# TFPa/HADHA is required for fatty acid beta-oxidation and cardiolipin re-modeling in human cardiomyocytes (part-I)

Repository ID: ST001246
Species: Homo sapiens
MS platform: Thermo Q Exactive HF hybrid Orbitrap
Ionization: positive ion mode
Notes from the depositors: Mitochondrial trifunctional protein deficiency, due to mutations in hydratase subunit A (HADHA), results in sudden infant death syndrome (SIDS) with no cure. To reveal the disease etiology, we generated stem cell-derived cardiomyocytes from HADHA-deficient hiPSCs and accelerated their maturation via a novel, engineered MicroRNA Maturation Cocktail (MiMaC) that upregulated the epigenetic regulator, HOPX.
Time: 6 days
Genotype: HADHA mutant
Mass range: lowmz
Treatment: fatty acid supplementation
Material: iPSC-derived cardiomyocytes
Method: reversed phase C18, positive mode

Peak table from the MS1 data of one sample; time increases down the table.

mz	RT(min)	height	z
332.8400	7.27	6.1e4	-
614.4087	7.27	5.9e4	-
669.5424	7.27	4.8e4	-
199.1827	7.28	6.7e4	-
353.9859	7.28	4.7e4	-
214.1122	7.29	1.8e5	-
172.1526	7.29	5.8e4	-
410.8562	7.29	5.0e4	-
157.1700	7.29	4.7e4	-
430.2436	7.30	9.2e4	-
346.8806	7.30	8.7e4	-
130.1638	7.30	2.3e5	-
764.5734	7.30	9.2e4	-
449.3371	7.30	8.4e4	-
133.1416	7.30	4.7e4	-
138.9066	7.31	1.3e5	-
239.1488	7.31	1.2e5	-
420.8848	7.31	1.0e5	-
227.2064	7.32	1.9e5	-
210.0842	7.32	1.3e5	-
218.1208	7.32	1.0e5	-
533.4425	7.32	1.0e5	-
316.7765	7.32	9.7e4	-
136.0619	7.32	8.5e4	-
142.0976	7.32	4.8e4	-
140.9036	7.32	4.6e4	-
140.9963	7.33	5.9e4	-
258.8180	7.34	1.3e5	-
266.8496	7.34	1.1e5	-
228.2325	7.34	1.0e5	-
214.0636	7.35	1.1e5	-
324.1998	7.35	1.0e5	-
130.1515	7.35	8.2e4	-
308.2075	7.35	5.9e4	-
150.0232	7.35	5.8e4	-
222.8792	7.35	5.5e4	-
185.1150	7.36	1.5e5	-
186.0543	7.36	1.3e5	-
685.4353	7.36	1.1e5	-
170.1174	7.36	5.5e4	-
